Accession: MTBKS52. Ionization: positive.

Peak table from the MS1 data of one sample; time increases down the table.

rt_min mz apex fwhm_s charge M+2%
15.52 568.574 7.5e1 13 - -
15.52 595.595 5.0e1 21 - -
15.52 674.649 4.5e1 8 - -
15.52 586.539 4.3e1 8 1 -
15.52 676.665 4.1e1 3 - -
15.52 555.567 3.9e1 5 - -
15.52 629.581 3.6e1 3 - -
15.52 492.443 3.1e1 7 - -
15.52 665.671 3.1e1 7 - -
15.52 457.329 3.0e1 4 - -
15.52 490.438 2.0e1 6 - -
15.53 624.627 6.8e1 14 - -
15.53 560.517 6.7e1 10 - -
15.53 621.610 3.8e1 4 - -
15.53 427.297 2.8e1 7 - -
15.53 682.646 2.7e1 4 - -
15.53 137.966 1.3e1 6 - -
15.54 520.486 6.6e1 18 - -
15.54 646.616 6.5e1 13 - -
15.54 577.548 5.1e1 17 - -
15.54 569.589 3.1e1 7 - -
15.54 663.657 2.1e1 5 - -
15.54 140.955 1.5e1 4 - -
15.55 498.491 5.4e1 4 - -
15.55 553.550 4.8e1 20 - -
15.55 609.600 4.1e1 5 - -
15.55 525.512 3.7e1 10 - -
15.55 619.592 3.4e1 11 - -
15.55 223.988 3.2e1 14 - -
15.55 466.439 2.3e1 7 - -
15.55 732.738 1.5e1 4 - -
15.56 658.609 4.1e1 6 - -
15.56 692.691 3.7e1 8 - -
15.56 663.645 3.2e1 6 - -
15.56 103.955 2.2e1 21 - -
15.56 731.707 1.4e1 2 - -
15.56 663.458 1.3e1 4 - -
15.57 512.508 6.4e1 6 - -
15.57 593.581 4.7e1 12 - -
15.57 628.577 4.6e1 5 - -
15.57 468.444 3.0e1 6 - -
15.57 645.608 3.0e1 9 - -
15.57 507.270 2.8e1 11 - -
15.57 557.577 1.3e1 5 - -
15.57 100.956 1.3e1 4 - -
15.58 672.638 4.9e1 4 - -
15.58 551.531 4.4e1 3 - -
15.58 563.542 3.8e1 2 - -
15.58 680.705 3.4e1 4 - -
15.58 114.014 2.1e1 5 - -
15.58 510.502 7.7e1 4 - -
15.58 157.084 6.5e1 15 - -
15.58 496.480 5.6e1 7 - -
15.58 614.552 4.5e1 5 - -
15.58 642.589 4.1e1 11 - -
15.58 556.558 4.1e1 4 - -
15.58 631.590 3.4e1 14 - -
15.58 504.452 3.3e1 6 - -
15.58 478.438 2.1e1 7 - -
15.59 526.530 7.7e1 7 - -
15.59 650.650 6.3e1 12 - -
15.59 506.468 3.8e1 6 - -
15.59 115.963 3.5e1 10 - -
15.59 655.605 2.2e1 3 - -
15.60 648.630 7.0e1 11 1 -
15.60 652.661 5.1e1 5 - -
15.60 702.684 4.0e1 4 - -
15.60 686.642 3.5e1 4 - -
15.60 698.662 2.7e1 5 - -
15.60 497.475 2.3e1 5 - -
15.60 493.453 1.5e1 14 - -
15.60 105.953 1.5e1 6 - -
15.61 632.607 7.0e1 13 - -
15.61 579.566 5.3e1 8 - -
15.61 581.588 4.2e1 6 - -
15.61 704.696 3.5e1 5 - -
15.61 243.889 2.6e1 6 - -
15.61 472.475 1.7e1 5 - -
15.61 554.403 1.4e1 5 - -
15.62 144.983 7.0e1 18 - -
15.62 636.628 6.8e1 3 - -
15.62 630.589 6.5e1 6 - -
15.62 549.521 4.6e1 5 - -
15.62 186.979 3.9e1 15 - -
15.62 523.506 3.8e1 4 - -
15.62 143.067 2.9e1 25 - -
15.62 101.508 2.5e1 13 - -
15.63 540.540 7.7e1 16 - -
15.63 658.621 5.7e1 31 - -
15.63 512.514 5.4e1 6 - -
15.63 700.668 3.1e1 8 - -
15.63 617.416 1.7e1 6 - -
15.64 563.529 4.6e1 7 - -
15.64 674.660 4.4e1 7 - -
15.64 561.511 3.5e1 14 - -
15.64 146.978 3.3e1 17 - -
15.64 521.484 2.9e1 14 - -
15.64 530.467 2.0e1 9 - -
15.64 746.746 1.7e1 4 - -
15.64 481.454 1.5e1 5 - -
15.64 548.508 7.3e1 4 - -
15.64 662.651 6.9e1 14 - -
15.64 577.542 5.5e1 6 - -
15.64 676.671 5.2e1 4 - -
15.64 494.466 5.0e1 5 - -
15.64 145.957 4.1e1 9 - -
15.64 633.610 3.6e1 4 - -
15.64 101.010 2.0e1 4 - -
15.65 541.546 4.9e1 16 - -
15.65 143.071 2.9e1 4 - -
15.65 665.647 2.8e1 4 - -
15.65 729.731 1.3e1 4 - -
15.66 522.504 7.8e1 11 - -
15.66 510.494 7.0e1 13 - -
15.66 567.568 5.6e1 10 - -
15.66 600.550 5.2e1 14 - -
15.66 551.535 5.0e1 5 - -
15.66 570.591 3.5e1 6 - -
15.66 528.545 3.0e1 6 - -
15.67 508.482 6.4e1 15 - -
15.67 661.639 3.9e1 6 - -
15.67 615.564 3.1e1 6 - -
15.67 573.387 2.0e1 4 - -
15.68 628.572 5.4e1 11 - -
15.68 572.501 4.2e1 4 - -
15.68 698.653 3.0e1 4 - -
15.68 708.716 2.8e1 4 - -
15.68 313.237 1.3e1 4 - -
15.69 526.529 6.8e1 5 - -
15.69 560.507 6.4e1 6 - -
15.69 157.081 6.0e1 12 - -
15.69 688.667 4.8e1 7 - -
15.69 605.582 4.7e1 15 - -
15.69 586.527 4.3e1 8 - -
15.69 583.580 4.3e1 4 - -
15.69 569.579 4.1e1 10 - -
15.69 601.543 3.5e1 6 - -
15.69 679.681 2.6e1 13 - -
15.69 339.341 6.0e1 8 - -
15.69 553.543 5.3e1 5 - -
15.69 146.982 4.2e1 21 - -
15.69 575.538 4.2e1 4 - -
15.69 182.966 3.6e1 5 - -
15.69 689.667 3.4e1 4 - -
15.69 655.584 2.3e1 5 - -
15.69 516.472 1.6e1 4 - -
15.70 534.503 6.8e1 14 - -
15.70 537.517 4.6e1 12 - -
15.70 645.607 3.9e1 6 - -
15.70 675.658 3.5e1 5 - -
15.70 587.537 2.7e1 2 - -
15.70 454.441 2.0e1 4 - -
15.70 165.989 1.8e1 7 - -
15.71 567.565 7.5e1 14 - -
15.71 610.625 6.6e1 5 - -
15.71 593.588 5.3e1 4 - -
15.71 686.642 4.5e1 7 - -
15.71 712.654 2.5e1 5 - -
15.71 727.674 1.1e1 3 - -
15.72 510.493 7.3e1 11 - -
15.72 718.711 2.8e1 12 - -
15.72 627.567 2.2e1 7 - -
15.72 476.423 1.5e1 5 - -
15.72 313.244 1.5e1 3 - -
15.73 650.648 7.6e1 12 - -
15.73 617.573 4.2e1 10 - -
15.73 555.557 4.0e1 9 - -
15.73 490.428 1.9e1 4 - -
15.73 495.468 1.8e1 5 - -
15.74 678.689 4.3e1 3 - -
15.74 430.915 2.3e1 2 - -
15.74 449.362 1.7e1 4 - -
15.75 602.557 7.6e1 14 - -
15.75 630.594 7.1e1 11 - -
15.75 591.557 5.7e1 4 - -
15.75 529.380 3.4e1 4 - -
15.75 668.607 3.2e1 5 - -
15.75 659.625 2.9e1 7 - -
15.75 573.393 1.8e1 3 - -
15.75 723.698 1.5e1 3 - -
15.75 534.495 6.6e1 8 - -
15.75 140.995 5.5e1 15 - -
15.75 539.536 5.1e1 4 - -
15.75 595.581 5.0e1 6 - -
15.75 492.447 3.0e1 6 - -
15.75 142.990 2.6e1 10 - -
15.75 533.478 2.6e1 8 - -
15.75 742.712 2.1e1 5 - -
15.75 782.739 1.7e1 5 - -
15.76 651.637 4.6e1 4 - -
15.76 690.686 4.2e1 8 - -
15.76 558.498 3.8e1 8 - -
15.76 617.586 3.7e1 4 - -
15.76 525.517 3.6e1 2 - -
15.76 509.482 3.0e1 4 - -
15.76 480.444 2.8e1 4 - -
15.76 478.440 1.8e1 3 - -
15.77 660.634 6.4e1 13 - -
15.77 644.599 5.5e1 3 - -
15.77 688.673 4.7e1 5 - -
15.77 518.461 3.8e1 4 - -
15.77 673.648 3.1e1 2 - -
15.77 766.711 1.3e1 3 - -
15.78 539.525 6.7e1 5 - -
15.78 588.548 6.6e1 4 - -
15.78 560.518 6.4e1 15 - -
15.78 586.538 5.2e1 4 - -
15.78 609.604 5.2e1 6 - -
15.78 600.543 5.1e1 7 - -
15.78 563.524 4.9e1 3 - -
15.78 637.642 4.9e1 12 - -
15.78 141.984 4.8e1 4 - -
15.78 532.483 4.7e1 39 - -
15.78 523.499 3.8e1 8 - -
15.78 341.263 1.5e1 5 - -
15.79 144.980 6.0e1 7 - -
15.79 551.526 5.1e1 7 - -
15.79 555.567 4.7e1 4 - -
15.79 575.529 4.4e1 15 - -
15.79 603.559 4.2e1 4 - -
15.79 145.956 2.8e1 17 - -
15.80 619.593 5.7e1 15 - -
15.80 678.678 5.6e1 6 - -
15.80 537.509 4.7e1 4 - -
15.80 666.680 4.7e1 6 - -
15.80 663.642 3.4e1 5 - -
15.80 671.624 3.1e1 9 - -
15.80 734.670 1.8e1 5 - -
15.80 596.599 7.4e1 23 1 -
15.80 583.581 4.4e1 5 - -
15.80 494.472 4.2e1 9 - -
15.80 639.654 3.1e1 4 - -
15.80 547.503 3.0e1 9 - -
15.80 492.454 2.9e1 3 - -
15.80 691.669 2.8e1 6 - -
15.80 514.534 2.5e1 4 - -
15.80 513.517 2.4e1 3 - -
15.80 101.504 2.1e1 10 - -
15.81 522.498 7.4e1 14 - -
15.81 579.563 6.0e1 5 - -
15.81 674.648 5.7e1 17 1 -
15.81 506.471 4.4e1 3 - -
15.81 670.626 4.2e1 6 - -
15.81 100.010 3.0e1 17 - -
15.81 521.486 2.8e1 6 - -
15.81 657.600 2.4e1 11 - -
15.81 438.392 1.3e1 6 - -
15.82 584.611 3.1e1 5 - -
15.82 110.015 1.9e1 13 - -
15.82 456.441 1.8e1 5 - -
15.83 593.575 6.7e1 11 - -
15.83 624.642 6.3e1 3 - -
15.83 614.564 6.2e1 9 - -
15.83 728.683 3.2e1 4 - -
15.83 427.330 3.0e1 5 - -
15.83 533.472 2.0e1 4 - -
15.83 495.459 1.9e1 4 - -
15.83 760.747 1.5e1 3 - -
15.84 526.532 6.5e1 8 - -
15.84 623.628 5.3e1 16 - -
15.84 186.985 3.7e1 4 - -
15.84 613.531 2.6e1 4 - -
15.84 430.906 2.5e1 5 - -
15.85 692.691 4.2e1 4 - -
15.85 693.670 2.7e1 5 - -
15.85 730.738 2.6e1 7 - -
15.86 553.545 5.9e1 7 - -
15.86 498.494 4.5e1 8 - -
15.86 182.966 4.1e1 3 - -
15.86 704.691 3.9e1 6 - -
15.86 518.477 3.8e1 4 - -
15.86 141.982 3.6e1 4 - -
15.86 587.532 3.3e1 8 - -
15.86 708.709 3.1e1 4 - -
15.86 384.345 2.9e1 6 - -
15.86 110.019 2.1e1 9 - -
15.86 115.964 1.9e1 10 - -
15.86 458.470 1.4e1 5 - -
15.86 572.516 5.3e1 4 - -
15.86 651.646 3.9e1 7 - -
15.86 687.650 3.4e1 7 - -
15.86 482.475 3.1e1 4 - -
15.86 732.726 2.7e1 6 - -
15.86 165.990 1.3e1 6 - -
15.87 646.618 6.8e1 16 - -
15.87 700.659 4.8e1 5 - -
15.87 500.510 2.9e1 6 - -
15.87 478.437 2.8e1 6 - -
15.88 588.554 7.8e1 4 - -
15.88 674.659 6.8e1 9 - -
15.88 624.632 6.5e1 9 - -
15.88 512.507 5.9e1 5 - -
15.88 508.480 5.8e1 13 - -
15.88 688.661 5.1e1 5 1 -
15.88 686.651 4.4e1 7 - -
15.88 673.634 3.0e1 6 - -
15.88 699.665 2.2e1 8 - -
15.88 468.450 2.0e1 5 - -
15.89 628.577 5.9e1 19 - -
15.89 498.502 4.8e1 20 - -
15.89 485.341 4.1e1 11 - -
15.89 542.560 3.9e1 6 - -
15.89 659.614 3.8e1 3 - -
15.89 696.682 2.2e1 5 - -
15.89 681.704 2.2e1 4 - -
15.89 570.503 2.2e1 4 - -
15.89 129.987 1.7e1 12 - -
15.90 593.583 6.2e1 4 - -
15.90 644.610 5.9e1 9 1 -
15.90 676.665 5.7e1 21 - -
15.90 714.669 3.1e1 8 - -
15.90 715.670 2.4e1 6 - -
15.90 101.508 1.7e1 3 - -
15.91 534.499 6.9e1 18 - -
15.91 605.578 6.0e1 15 - -
15.91 441.315 3.3e1 3 - -
15.91 657.593 2.7e1 3 - -
15.91 585.612 1.6e1 5 - -
15.91 452.416 1.2e1 7 - -
15.91 565.551 7.0e1 28 - -
15.91 526.522 6.8e1 4 - -
15.91 635.622 5.4e1 30 - -
15.91 579.559 5.2e1 5 - -
15.91 621.597 4.6e1 4 - -
15.91 647.624 4.3e1 17 - -
15.91 407.338 4.1e1 6 - -
15.91 533.481 2.3e1 3 - -
15.91 113.965 1.3e1 3 - -
15.92 512.512 6.5e1 19 - -
15.92 579.568 6.3e1 9 - -
15.92 546.497 5.8e1 15 - -
15.92 506.466 4.0e1 24 - -
15.92 570.589 3.5e1 3 - -
15.92 682.613 3.1e1 7 - -
15.92 528.545 2.7e1 3 - -
15.92 103.956 2.5e1 13 - -
15.92 511.494 2.5e1 5 - -
15.92 507.483 2.1e1 6 - -
15.93 596.607 7.8e1 4 - -
15.93 574.526 7.6e1 13 - -
15.93 656.612 4.7e1 6 - -
15.93 639.662 4.2e1 3 - -
15.93 667.677 2.9e1 8 - -
15.94 610.626 7.4e1 5 - -
15.94 600.545 5.8e1 8 - -
15.94 563.530 5.2e1 3 - -
15.94 146.983 3.6e1 3 - -
15.94 470.463 2.7e1 4 - -
15.94 504.444 2.1e1 10 - -
15.94 170.097 1.1e1 5 - -
15.95 644.600 7.3e1 7 - -
15.95 551.533 6.3e1 6 - -
15.95 649.641 5.4e1 29 - -
15.95 702.676 4.2e1 5 - -
15.95 492.444 2.6e1 6 - -
15.95 547.486 2.3e1 5 - -
15.95 136.022 1.6e1 12 - -
15.96 624.622 7.2e1 5 - -
15.96 642.591 6.1e1 11 - -
15.96 539.526 4.8e1 9 - -
15.96 441.323 4.6e1 8 - -
15.96 673.647 2.7e1 5 - -
15.96 492.455 2.3e1 9 - -
15.96 740.709 2.0e1 4 - -
15.96 306.893 1.2e1 7 - -
15.97 157.085 5.9e1 14 - -
15.97 684.626 3.6e1 5 - -
15.97 456.456 2.2e1 13 - -
15.97 633.609 5.2e1 16 - -
15.97 609.600 4.8e1 9 - -
15.97 525.512 4.8e1 15 - -
15.97 537.520 3.7e1 4 - -
15.97 384.330 2.4e1 4 - -
15.98 589.545 5.0e1 12 - -
15.98 675.652 3.5e1 8 - -
15.98 339.282 2.8e1 4 - -
15.98 717.703 2.7e1 8 - -
15.98 265.958 2.3e1 7 - -
15.98 113.013 2.2e1 14 - -
15.98 481.457 1.2e1 6 - -
15.99 526.535 5.9e1 6 - -
15.99 586.537 5.0e1 7 - -
15.99 700.670 4.1e1 7 - -
15.99 129.989 1.6e1 9 - -
16.00 567.564 6.5e1 7 - -
16.00 563.535 5.0e1 2 - -
16.00 498.497 4.4e1 18 - -
16.00 659.616 4.1e1 4 - -
16.00 611.618 4.1e1 16 - -
16.00 663.459 1.5e1 4 - -
16.01 674.649 6.4e1 4 - -
16.01 690.677 5.4e1 12 - -
16.01 670.624 4.6e1 4 - -
16.01 482.462 4.1e1 25 - -
16.01 468.459 2.1e1 2 - -
16.01 110.019 2.1e1 5 - -
16.01 722.687 2.1e1 5 - -
16.01 466.437 1.9e1 4 - -
16.01 731.726 1.5e1 3 - -
16.02 660.642 6.9e1 4 - -
